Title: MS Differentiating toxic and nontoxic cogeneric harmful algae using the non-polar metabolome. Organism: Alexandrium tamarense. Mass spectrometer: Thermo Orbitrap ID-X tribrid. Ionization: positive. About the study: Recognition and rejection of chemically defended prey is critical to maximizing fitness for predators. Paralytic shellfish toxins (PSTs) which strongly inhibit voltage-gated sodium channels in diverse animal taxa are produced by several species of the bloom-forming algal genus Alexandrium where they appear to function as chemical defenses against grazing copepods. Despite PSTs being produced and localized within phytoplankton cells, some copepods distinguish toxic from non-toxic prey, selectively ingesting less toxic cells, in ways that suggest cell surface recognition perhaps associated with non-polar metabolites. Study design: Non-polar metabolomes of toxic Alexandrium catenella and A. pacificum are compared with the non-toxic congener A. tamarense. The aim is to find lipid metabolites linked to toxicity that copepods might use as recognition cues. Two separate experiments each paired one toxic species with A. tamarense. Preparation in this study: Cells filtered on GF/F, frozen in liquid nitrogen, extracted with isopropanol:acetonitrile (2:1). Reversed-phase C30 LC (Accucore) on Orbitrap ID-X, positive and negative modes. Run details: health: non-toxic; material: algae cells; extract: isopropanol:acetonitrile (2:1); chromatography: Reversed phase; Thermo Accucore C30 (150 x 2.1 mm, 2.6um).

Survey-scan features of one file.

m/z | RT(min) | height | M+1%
447.428 | 4.02 | 1.7e6 | 28
871.868 | 4.02 | 1.1e6 | 36
654.509 | 4.02 | 5.6e5 | 57
1640.143 | 4.02 | 4.5e5 | 125
578.478 | 4.03 | 2.7e6 | 32
822.586 | 4.03 | 1.0e6 | -
583.433 | 4.03 | 6.9e5 | 41
1007.873 | 4.03 | 6.8e5 | 51
842.650 | 4.04 | 9.0e5 | 58
628.494 | 4.04 | 7.0e5 | 42
772.594 | 4.04 | 6.2e5 | 47
173.449 | 4.04 | 4.6e5 | -
951.584 | 4.04 | 3.9e5 | -
754.583 | 4.05 | 1.1e6 | 36
1646.201 | 4.05 | 7.5e5 | 78
749.518 | 4.05 | 2.3e6 | 44
845.586 | 4.05 | 1.4e6 | 48
675.534 | 4.06 | 3.5e6 | 39
658.508 | 4.06 | 2.6e6 | 45
913.586 | 4.06 | 2.3e6 | 46
852.635 | 4.06 | 1.5e6 | 60
760.557 | 4.06 | 1.1e6 | 44
405.213 | 4.06 | 9.5e5 | -
867.568 | 4.06 | 5.9e5 | 27
1194.818 | 4.08 | 1.6e6 | 70
1222.849 | 4.08 | 6.7e5 | 86
752.604 | 4.09 | 1.6e6 | 47
937.569 | 4.09 | 7.6e5 | 54
911.517 | 4.10 | 3.8e5 | 77
448.451 | 4.11 | 1.1e6 | 36
694.496 | 4.11 | 9.0e5 | 44
817.511 | 4.11 | 5.7e5 | 43
684.523 | 4.12 | 9.2e5 | 49
708.512 | 4.12 | 8.7e5 | 45
451.462 | 4.12 | 8.7e5 | 22
701.550 | 4.13 | 1.8e6 | 46
732.556 | 4.13 | 1.0e6 | 46
709.480 | 4.14 | 1.2e6 | 48
794.578 | 4.15 | 8.0e5 | -
802.544 | 4.15 | 3.9e5 | 53
780.562 | 4.16 | 3.0e6 | 57
630.509 | 4.16 | 2.0e6 | 47
949.568 | 4.16 | 9.0e5 | 53
838.571 | 4.16 | 8.4e5 | 46
635.465 | 4.16 | 6.0e5 | 43
602.514 | 4.16 | 4.3e5 | -
658.541 | 4.16 | 4.1e5 | 50
800.529 | 4.17 | 1.7e6 | 47
891.563 | 4.17 | 8.2e5 | 52
778.547 | 4.17 | 8.0e5 | 49
936.621 | 4.17 | 4.7e5 | 66
764.523 | 4.18 | 4.4e5 | 43
790.538 | 4.19 | 2.4e6 | 50
764.625 | 4.19 | 4.8e5 | 39
425.447 | 4.20 | 2.7e6 | 33
958.677 | 4.20 | 1.5e6 | 65
930.645 | 4.20 | 1.4e6 | 62
1000.723 | 4.20 | 1.3e6 | 67
1014.739 | 4.20 | 9.2e5 | 63
826.619 | 4.21 | 2.5e6 | 58
512.551 | 4.21 | 1.3e6 | 37
526.567 | 4.21 | 8.0e5 | 29
413.266 | 4.21 | 5.7e5 | -
935.601 | 4.21 | 4.5e5 | 81
764.544 | 4.22 | 1.6e6 | 44
788.565 | 4.22 | 1.0e6 | 53
748.572 | 4.22 | 4.3e5 | 44
786.624 | 4.26 | 1.8e6 | 53
714.588 | 4.26 | 4.1e5 | 48
802.619 | 4.27 | 9.7e5 | 52
518.478 | 4.27 | 6.4e5 | 36
604.494 | 4.27 | 5.1e5 | 40
638.608 | 4.27 | 4.1e5 | 38
707.536 | 4.28 | 9.4e5 | 43
1347.971 | 4.28 | 6.2e5 | 104
798.609 | 4.28 | 2.6e6 | 43
1438.024 | 4.28 | 5.3e5 | 99
919.558 | 4.28 | 5.3e5 | 64
591.498 | 4.28 | 4.5e5 | 41
701.454 | 4.28 | 4.4e5 | 49
663.499 | 4.28 | 4.1e5 | 54
690.507 | 4.29 | 9.0e5 | 46
768.635 | 4.30 | 8.5e5 | 48
924.692 | 4.30 | 5.7e5 | 77
970.682 | 4.30 | 5.0e5 | 57
794.651 | 4.30 | 4.4e5 | 55
810.573 | 4.31 | 5.9e5 | 50
694.505 | 4.33 | 7.6e5 | 38
716.523 | 4.34 | 1.7e6 | 39
716.487 | 4.34 | 4.7e5 | 43
668.619 | 4.35 | 1.9e6 | 47
828.635 | 4.36 | 2.7e6 | 58
757.552 | 4.38 | 9.5e5 | 53
492.405 | 4.38 | 5.8e5 | -
677.583 | 4.38 | 4.5e5 | -
837.553 | 4.38 | 4.4e5 | 63
778.619 | 4.38 | 4.1e5 | -
935.553 | 4.39 | 8.3e5 | 78
1448.003 | 4.39 | 3.9e5 | 94
715.566 | 4.40 | 2.3e6 | 53
894.682 | 4.40 | 1.8e6 | 54
698.539 | 4.40 | 1.3e6 | 42
478.389 | 4.40 | 1.2e6 | 32
751.470 | 4.40 | 5.5e5 | 50
436.342 | 4.41 | 1.5e6 | 31
1297.956 | 4.41 | 4.8e5 | 105
391.284 | 4.42 | 1.9e6 | -
608.525 | 4.42 | 1.7e6 | 47
1002.739 | 4.42 | 1.4e6 | 67
960.692 | 4.42 | 1.1e6 | 68
416.373 | 4.42 | 5.9e5 | 30
691.635 | 4.42 | 4.8e5 | 37
932.661 | 4.43 | 1.7e6 | 55
592.650 | 4.43 | 1.2e6 | 51
635.572 | 4.43 | 1.2e6 | 39
965.600 | 4.43 | 1.0e6 | 73
1016.755 | 4.43 | 9.6e5 | 66
761.677 | 4.43 | 9.2e5 | 53
677.619 | 4.43 | 7.4e5 | 51
540.535 | 4.43 | 4.2e5 | 36
569.435 | 4.44 | 2.1e6 | 43
656.540 | 4.44 | 4.3e5 | 49
563.467 | 4.45 | 1.3e6 | 43
545.456 | 4.45 | 9.1e5 | 44
587.456 | 4.45 | 5.7e5 | 17
766.560 | 4.46 | 3.1e6 | 50
1147.909 | 4.46 | 2.1e6 | 71
1180.021 | 4.46 | 1.0e6 | 88
848.625 | 4.46 | 8.6e5 | 49
577.519 | 4.46 | 6.7e5 | 37
774.573 | 4.46 | 5.2e5 | 49
920.697 | 4.46 | 4.6e5 | 57
1174.956 | 4.47 | 1.4e6 | 85
733.645 | 4.47 | 1.4e6 | 45
1365.055 | 4.47 | 7.3e5 | 96
607.505 | 4.47 | 5.2e5 | 39
756.562 | 4.47 | 3.8e5 | 51
771.573 | 4.48 | 1.6e6 | -
494.566 | 4.48 | 1.2e6 | 26
1567.116 | 4.48 | 9.1e5 | 108
691.562 | 4.48 | 6.6e5 | 43
1202.003 | 4.48 | 6.4e5 | 91
912.635 | 4.48 | 6.2e5 | 70
941.527 | 4.48 | 6.2e5 | -
942.530 | 4.48 | 6.0e5 | -
634.552 | 4.48 | 5.2e5 | 25
1415.055 | 4.48 | 4.8e5 | 83
601.423 | 4.48 | 4.5e5 | 36
851.564 | 4.49 | 8.0e5 | 64
606.509 | 4.49 | 6.0e5 | 35
554.493 | 4.50 | 4.0e5 | -
846.609 | 4.51 | 1.2e6 | 53
819.513 | 4.51 | 7.6e5 | 46
896.640 | 4.51 | 6.5e5 | 55
609.449 | 4.51 | 1.7e6 | 48
1224.972 | 4.51 | 8.6e5 | 79
651.439 | 4.52 | 9.5e5 | 42
1099.675 | 4.52 | 5.5e5 | 96
657.520 | 4.52 | 5.1e5 | 60
1204.750 | 4.52 | 3.9e5 | 93
285.242 | 4.53 | 1.4e6 | 26
595.472 | 4.53 | 9.6e5 | 46
682.540 | 4.53 | 6.7e5 | 53
173.448 | 4.53 | 5.4e5 | -
1221.924 | 4.53 | 5.1e5 | 95
918.604 | 4.53 | 3.9e5 | 79
613.483 | 4.54 | 1.9e6 | 50
772.573 | 4.54 | 1.5e6 | 52
1247.940 | 4.54 | 1.4e6 | 81
814.620 | 4.54 | 1.3e6 | 51
369.352 | 4.54 | 1.2e6 | -
725.518 | 4.54 | 1.2e6 | 39
872.604 | 4.54 | 1.1e6 | 63
1463.092 | 4.54 | 9.1e5 | 86
370.355 | 4.54 | 5.1e5 | -
668.525 | 4.54 | 4.4e5 | -
658.541 | 4.55 | 3.5e6 | 54
750.586 | 4.55 | 1.7e6 | 51
848.588 | 4.55 | 1.4e6 | 45
787.592 | 4.55 | 4.1e5 | -
173.449 | 4.56 | 5.3e5 | -
1363.060 | 4.56 | 4.5e5 | 134
660.577 | 4.57 | 4.9e5 | 52
921.574 | 4.58 | 5.6e5 | 47
756.599 | 4.59 | 5.1e5 | 51
525.572 | 4.60 | 4.9e5 | -
469.509 | 4.60 | 4.7e5 | -
774.609 | 4.61 | 2.0e6 | 41
610.184 | 4.61 | 1.2e6 | 48
511.556 | 4.61 | 9.3e5 | -
717.651 | 4.62 | 6.4e5 | 59
1135.644 | 4.62 | 4.1e5 | 36
780.635 | 4.63 | 1.9e6 | 39
656.525 | 4.63 | 1.9e6 | 48
578.514 | 4.63 | 4.0e5 | 40
754.619 | 4.63 | 2.2e6 | 44
644.525 | 4.63 | 5.5e5 | 41
684.556 | 4.63 | 4.6e5 | 46
661.480 | 4.64 | 5.5e5 | 48
1134.640 | 4.64 | 5.0e5 | -
